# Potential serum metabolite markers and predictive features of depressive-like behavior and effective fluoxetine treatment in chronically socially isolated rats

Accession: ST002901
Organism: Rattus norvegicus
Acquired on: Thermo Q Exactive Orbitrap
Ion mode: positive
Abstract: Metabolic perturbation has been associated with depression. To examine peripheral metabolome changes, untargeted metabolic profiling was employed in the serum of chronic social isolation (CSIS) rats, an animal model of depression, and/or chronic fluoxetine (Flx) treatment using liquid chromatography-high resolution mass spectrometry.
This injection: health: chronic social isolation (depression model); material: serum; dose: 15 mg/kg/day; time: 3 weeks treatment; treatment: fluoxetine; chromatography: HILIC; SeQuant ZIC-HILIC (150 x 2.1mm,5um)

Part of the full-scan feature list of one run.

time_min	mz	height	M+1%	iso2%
11.51	675.876	5.8e5	-	-
11.51	839.338	5.7e5	-	-
11.51	607.889	4.1e5	-	-
11.51	226.931	2.8e5	-	-
11.51	812.351	2.7e5	-	-
11.51	85.649	2.3e5	-	-
11.51	93.203	2.0e5	-	-
11.51	846.345	1.7e5	-	-
11.51	105.054	1.7e5	-	-
11.51	226.988	1.3e5	-	-
11.51	90.985	1.2e5	-	-
11.51	180.099	1.1e5	-	-
11.51	73.733	1.1e5	-	-
11.56	716.877	1.3e6	12	-
11.56	106.039	1.1e6	-	-
11.56	64.014	9.5e5	-	-
11.56	65.013	8.1e5	-	-
11.56	811.850	7.3e5	-	-
11.56	703.363	6.8e5	-	-
11.56	737.357	5.9e5	49	-
11.56	669.370	5.8e5	-	-
11.56	70.540	5.6e5	-	-
11.56	158.957	5.4e5	-	-
11.56	641.882	4.4e5	-	-
11.56	601.383	3.5e5	44	-
11.56	82.026	3.4e5	-	-
11.56	64.010	2.6e5	-	-
11.56	184.094	2.5e5	-	-
11.56	567.389	2.3e5	-	-
11.56	744.364	1.9e5	-	-
11.56	107.727	1.4e5	-	-
11.56	464.907	1.1e5	-	-
11.56	132.987	1.1e5	-	-
11.56	291.166	9.6e4	-	-
11.56	420.884	9.5e4	-	-
11.62	153.991	1.2e6	-	-
11.62	140.068	1.1e6	-	-
11.62	105.045	7.4e5	-	-
11.62	90.980	5.6e5	-	-
11.62	294.931	5.3e5	-	-
11.62	226.936	5.1e5	-	-
11.62	173.078	4.0e5	-	-
11.62	362.902	3.7e5	-	-
11.62	532.893	3.6e5	-	-
11.62	610.913	2.6e5	-	-
11.62	430.943	2.5e5	-	-
11.62	710.371	1.9e5	-	-
11.62	133.000	1.8e5	-	-
11.62	518.321	1.7e5	-	-
11.62	160.034	1.2e5	-	-
11.62	546.352	1.1e5	-	-
11.62	160.075	1.1e5	-	-
11.62	124.723	9.7e4	-	-
11.62	215.125	7.1e4	-	-
11.62	284.909	6.9e4	-	-
11.62	299.182	6.4e4	-	-
11.67	62.986	1.1e6	-	-
11.67	104.992	1.0e6	-	-
11.67	226.946	1.0e6	-	-
11.67	474.939	3.9e5	-	-
11.67	430.882	3.6e5	-	-
11.67	879.837	3.5e5	-	-
11.67	362.907	2.8e5	-	-
11.67	146.019	2.7e5	-	-
11.67	226.933	2.6e5	-	-
11.67	573.895	1.9e5	-	-
11.67	746.887	1.9e5	-	-
11.67	131.998	1.8e5	-	-
11.67	90.730	1.6e5	-	-
11.67	268.961	1.2e5	-	-
11.67	80.948	1.1e5	-	-
11.67	162.050	8.3e4	-	-
11.73	130.050	1.2e6	-	-
11.73	151.047	1.1e6	-	-
11.73	689.916	1.1e6	-	-
11.73	260.011	6.3e5	-	-
11.73	90.980	2.6e5	-	-
11.73	202.990	1.6e5	-	-
11.73	730.887	1.4e5	-	-
11.73	158.973	1.4e5	-	-
11.73	90.971	1.2e5	-	-
11.73	175.034	1.2e5	-	-
11.73	174.014	1.0e5	-	-
11.73	352.897	1.0e5	-	-
11.73	83.052	9.2e4	-	-
11.73	240.106	8.8e4	-	-
11.73	64.024	7.0e4	-	-
11.78	512.966	1.5e6	-	-
11.78	376.991	1.5e6	-	-
11.78	231.170	1.4e6	-	-
11.78	270.977	1.2e6	7	-
11.78	648.939	9.0e5	-	-
11.78	105.039	7.7e5	-	-
11.78	158.958	4.7e5	-	-
11.78	406.952	4.1e5	-	-
11.78	130.062	3.9e5	-	-
11.78	83.057	3.4e5	-	-
11.78	214.056	3.3e5	-	-
11.78	542.926	3.1e5	-	-
11.78	814.874	1.3e5	-	-
11.78	458.944	1.3e5	-	-
11.78	365.105	1.1e5	-	-
11.78	107.060	1.1e5	-	-
11.78	105.031	1.0e5	-	-
11.78	90.969	7.6e4	-	-
11.78	378.946	7.1e4	-	-
11.83	874.949	9.8e5	76	-
11.83	61.040	6.0e5	-	-
11.83	217.104	3.4e5	-	-
11.83	338.964	2.5e5	-	-
11.83	678.900	2.4e5	-	-
11.83	117.074	1.4e5	-	-
11.83	181.008	1.2e5	-	-
11.83	304.893	1.2e5	-	-
11.83	144.065	7.3e4	-	-
11.89	885.940	7.9e5	96	-
11.89	863.958	7.0e5	102	-
11.89	852.967	5.4e5	111	-
11.89	274.059	5.2e5	-	-
11.89	203.052	2.2e5	-	-
11.89	83.052	1.2e5	-	-
11.89	239.013	1.0e5	-	-
11.94	191.102	5.1e5	-	-
11.94	186.106	4.5e5	-	-
11.94	213.084	4.3e5	-	-
11.94	235.066	4.2e5	-	-
11.94	241.029	7.9e4	-	-
11.94	67.029	5.5e4	-	-
12.00	495.065	1.6e6	-	-
12.00	101.071	1.5e6	-	-
12.00	74.096	1.1e6	-	-
12.00	147.082	9.9e5	-	-
12.00	147.081	9.8e5	-	-
12.00	192.037	6.8e5	-	-
12.00	255.977	5.9e5	-	-
12.00	147.084	3.6e5	-	-
12.00	207.014	2.4e5	-	-
12.00	80.049	1.8e5	-	-
12.00	82.065	1.4e5	-	-
12.00	178.071	9.9e4	-	-
12.00	83.080	8.4e4	-	-
12.00	144.081	4.4e4	-	-
12.05	210.017	1.3e6	-	-
12.05	79.043	8.3e5	-	-
12.05	117.066	5.1e5	-	-
12.11	283.139	4.7e5	-	-
12.11	190.031	9.5e4	-	-
12.11	282.118	5.4e4	-	-
12.11	209.946	3.9e4	-	-
12.16	150.058	1.9e5	-	-
12.16	66.034	1.5e5	-	-
12.16	218.001	1.5e5	-	-
12.16	544.339	1.1e5	41	-
12.16	285.988	1.0e5	-	-
12.16	133.056	1.0e5	-	-
12.16	238.111	7.1e4	-	-
12.16	154.058	6.9e4	-	-
12.16	160.097	4.7e4	-	-
12.16	155.081	3.3e4	-	-
12.16	229.154	3.1e4	-	-
12.16	92.037	2.7e4	-	-
12.16	174.082	2.3e4	-	-
12.16	168.077	2.3e4	-	-
12.22	173.092	1.4e6	-	-
12.22	144.982	9.5e5	-	-
12.22	132.077	8.7e5	-	-
12.22	116.034	5.8e5	-	-
12.22	127.086	5.7e5	-	-
12.22	165.088	3.6e5	-	-
12.22	146.081	3.6e5	-	-
12.22	74.024	3.3e5	-	-
12.22	166.086	3.0e5	10	-
12.22	107.047	2.6e5	-	-
12.22	203.102	2.0e5	-	-
12.22	154.021	1.7e5	-	-
12.22	92.046	1.1e5	-	-
12.22	138.055	1.1e5	-	-
12.22	522.355	6.1e4	-	-
12.22	143.081	4.7e4	-	-
12.22	274.090	4.0e4	-	-
12.22	134.081	3.7e4	-	-
12.22	142.117	3.5e4	-	-
12.22	96.057	3.2e4	-	-
12.22	156.072	3.2e4	-	-
12.22	75.055	2.5e4	-	-
12.27	150.076	5.1e5	-	-
12.27	251.100	5.2e4	-	-
12.27	553.776	4.3e4	-	-
12.27	156.042	4.2e4	-	-
12.27	167.045	3.5e4	-	-
12.27	73.084	2.7e4	-	-
12.27	77.091	2.6e4	-	-
12.32	896.485	7.0e5	95	-
12.32	144.102	6.0e5	7	-
12.32	61.040	5.2e5	-	-
12.32	249.108	4.0e5	-	-
12.32	178.008	2.9e5	-	-
12.32	120.081	2.6e5	-	-
12.32	183.019	1.3e5	-	-
12.32	234.097	1.2e5	-	-
12.32	252.107	8.8e4	-	-
12.32	135.048	7.0e4	-	-
12.32	238.109	6.3e4	-	-
12.32	208.060	5.9e4	-	-
12.32	163.031	3.5e4	-	-
12.32	126.018	3.4e4	-	-
12.32	238.115	2.6e4	-	-
12.32	368.424	2.5e4	-	-
12.32	147.983	2.3e4	-	-
12.32	154.086	1.8e4	-	-
12.38	221.110	1.2e6	13	-
12.38	144.982	1.1e6	-	-
12.38	114.066	7.9e5	-	-
12.38	74.060	5.5e5	-	-
12.38	146.081	3.9e5	-	-
12.38	108.068	2.9e5	-	-
12.38	158.117	2.3e5	-	-
12.38	126.022	8.2e4	-	-
12.38	497.342	7.4e4	-	-
12.38	132.056	7.3e4	-	-
12.38	782.567	6.0e4	-	-
12.38	786.599	5.2e4	-	-
12.38	328.320	5.2e4	-	-
12.38	140.070	4.5e4	-	-
12.38	267.977	4.4e4	-	-
12.38	222.086	4.3e4	-	-
12.38	331.111	4.3e4	-	-
12.38	112.087	2.5e4	-	-
12.38	760.579	2.5e4	-	-
12.38	118.082	2.5e4	-	-
12.38	226.164	2.4e4	-	-
12.38	242.075	2.3e4	-	-
12.38	815.696	2.2e4	-	-
12.38	256.175	2.1e4	-	-
12.38	156.102	1.7e4	-	-
12.43	141.113	5.6e5	-	-
12.43	302.207	1.5e5	-	-
12.43	520.339	1.2e5	34	-
12.43	124.089	1.1e5	-	-
12.43	76.076	1.0e5	-	-
12.43	138.055	9.0e4	-	-
12.43	270.977	6.9e4	-	-
12.43	157.097	6.0e4	-	-
12.43	310.113	5.9e4	-	-
12.43	380.255	5.7e4	-	-
12.43	103.086	3.7e4	-	-
12.43	294.938	3.5e4	-	-
12.43	230.211	2.7e4	-	-
12.43	242.925	2.7e4	-	-
12.43	291.118	2.5e4	-	-
12.43	430.912	1.7e4	-	-
12.49	164.092	2.8e5	-	-
12.49	362.926	3.1e4	-	-
12.49	107.967	2.9e4	-	-
12.49	86.023	2.7e4	-	-
12.54	229.118	1.3e6	11	-
12.54	74.060	4.5e5	-	-
12.54	309.129	2.4e5	12	-
12.54	860.470	1.3e5	32	-
12.54	375.202	6.3e4	-	-
12.54	273.082	6.1e4	-	-
12.54	126.055	5.3e4	-	-
12.54	216.922	4.3e4	-	-
12.54	145.097	2.5e4	-	-
12.60	402.126	2.9e5	16	9
12.60	212.100	2.0e5	-	-
12.60	406.133	6.2e4	-	-
12.60	170.117	2.4e4	-	-
12.65	129.102	7.5e5	6	-
12.65	188.055	1.3e5	-	-
12.71	181.058	1.3e5	-	-
12.71	142.050	8.3e4	-	-
12.71	783.569	3.5e4	-	-
12.76	70.065	1.1e6	5	-
12.76	214.058	1.0e6	-	-
12.76	373.180	9.0e5	-	-
12.76	220.066	7.5e5	7	-
12.76	177.100	5.1e5	-	-
12.76	115.086	4.9e5	-	-
12.76	122.081	4.3e5	-	-
12.76	114.055	3.9e5	-	-
12.76	496.339	2.7e5	-	-
12.76	141.066	2.7e5	-	-
12.76	395.162	2.6e5	-	-
12.76	133.097	2.5e5	-	-
12.76	271.048	1.8e5	-	-
12.76	417.144	1.3e5	-	-
12.76	153.063	1.2e5	-	-
12.76	130.097	1.0e5	-	-
12.76	177.087	9.3e4	-	-
12.76	138.055	7.5e4	-	-
12.76	236.040	4.9e4	-	-
12.76	759.571	4.9e4	-	-
12.76	288.191	3.7e4	-	-
12.76	83.046	2.6e4	-	-
12.76	81.988	2.4e4	-	-
12.76	105.953	1.8e4	-	-
12.76	68.045	1.7e4	-	-
12.82	286.139	7.9e4	-	-
12.82	191.066	7.1e4	-	-
12.82	105.074	2.9e4	-	-
12.87	401.173	2.2e5	-	-
12.87	288.074	1.5e5	-	-
12.87	270.064	1.2e5	-	-
12.87	228.170	6.8e4	-	-
12.87	119.060	1.9e4	-	-
12.93	89.069	1.5e5	-	-
12.93	834.888	1.1e5	98	-
12.93	122.060	2.0e4	-	-
12.93	71.013	2.0e4	-	-
12.93	134.063	2.0e4	-	-
12.98	270.100	5.4e5	-	-
12.98	120.065	4.4e5	-	-
12.98	266.159	3.9e5	-	-
12.98	83.069	7.4e4	-	-
12.98	195.003	5.2e4	-	-
12.98	320.163	3.2e4	-	-
12.98	780.548	2.3e4	-	-
12.98	244.092	2.3e4	-	-
12.98	144.048	2.0e4	-	-
12.98	216.123	1.9e4	-	-
12.98	201.073	1.7e4	-	-
13.04	403.229	1.3e6	15	-
13.04	123.085	1.3e6	9	-
13.04	114.066	6.9e5	-	-
13.04	60.056	5.4e5	-	-
13.04	130.159	5.3e5	-	-
13.04	141.113	4.9e5	-	-
13.04	298.100	4.2e5	-	-
13.04	238.045	4.1e5	-	-
13.04	305.145	3.6e5	-	-
13.04	260.027	2.2e5	-	-
13.04	320.082	1.4e5	-	-
13.04	180.086	1.2e5	-	-
13.04	758.568	9.8e4	-	-
13.04	83.055	8.8e4	-	-
13.04	425.211	6.1e4	-	-
13.04	99.055	4.4e4	-	-
13.04	267.171	4.2e4	-	-
13.04	268.102	4.1e4	-	-
13.04	140.011	4.0e4	-	-
13.04	98.984	3.6e4	-	-
13.04	356.351	3.4e4	-	-
13.04	168.065	3.2e4	-	-
13.04	787.601	2.9e4	-	-
13.04	760.579	2.7e4	-	-
13.04	250.091	2.6e4	-	-
13.04	220.081	2.6e4	-	-
13.04	139.050	2.5e4	-	-
13.04	111.044	2.1e4	-	-
13.04	259.091	2.1e4	-	-
13.04	249.105	1.8e4	-	-
13.10	235.092	5.6e5	-	-
13.10	104.070	3.6e5	-	-
13.10	342.064	8.0e4	-	-
13.10	188.092	2.4e4	-	-
13.10	128.951	2.3e4	-	-
13.10	366.336	2.0e4	-	-
13.10	138.066	1.9e4	-	-
13.15	106.052	4.6e4	-	-
13.15	160.181	1.7e4	-	-
13.21	88.076	9.0e5	-	-
13.21	61.040	7.4e5	-	-
13.21	82.048	3.0e5	-	-
13.21	133.061	1.4e5	-	-
13.21	226.951	1.1e5	-	-
13.21	83.040	5.9e4	-	-
13.21	138.102	5.9e4	-	-
13.21	60.081	5.8e4	-	-
13.21	216.922	4.0e4	-	-
13.21	243.094	3.9e4	-	-
13.21	191.040	2.5e4	-	-
13.21	242.925	2.4e4	-	-
13.21	294.938	1.8e4	-	-
13.21	245.099	1.8e4	-	-
13.21	523.357	1.8e4	-	-
13.26	158.964	1.1e5	-	-
13.26	124.076	6.3e4	-	-
13.26	241.029	4.8e4	-	-
13.26	151.086	4.8e4	-	-
13.26	647.815	2.7e4	-	-
13.26	247.098	2.2e4	-	-
13.32	134.060	9.5e4	-	-
13.32	338.155	2.0e4	-	-
13.37	169.097	7.0e5	8	-
13.37	152.070	5.1e5	8	-
13.37	184.144	3.6e5	-	-
13.37	277.046	3.6e5	-	-
13.37	299.028	2.3e5	-	-
13.37	83.081	3.6e4	-	-
13.37	198.004	2.4e4	-	-
13.37	171.113	2.1e4	-	-
13.43	60.056	4.5e5	-	-
13.43	698.340	2.0e5	76	-
13.43	241.048	1.7e5	-	-
13.43	224.113	1.7e5	-	-
13.43	288.191	1.6e5	-	-
13.43	206.102	9.5e4	-	-
13.43	302.134	6.9e4	-	-
13.49	132.102	1.5e6	-	-
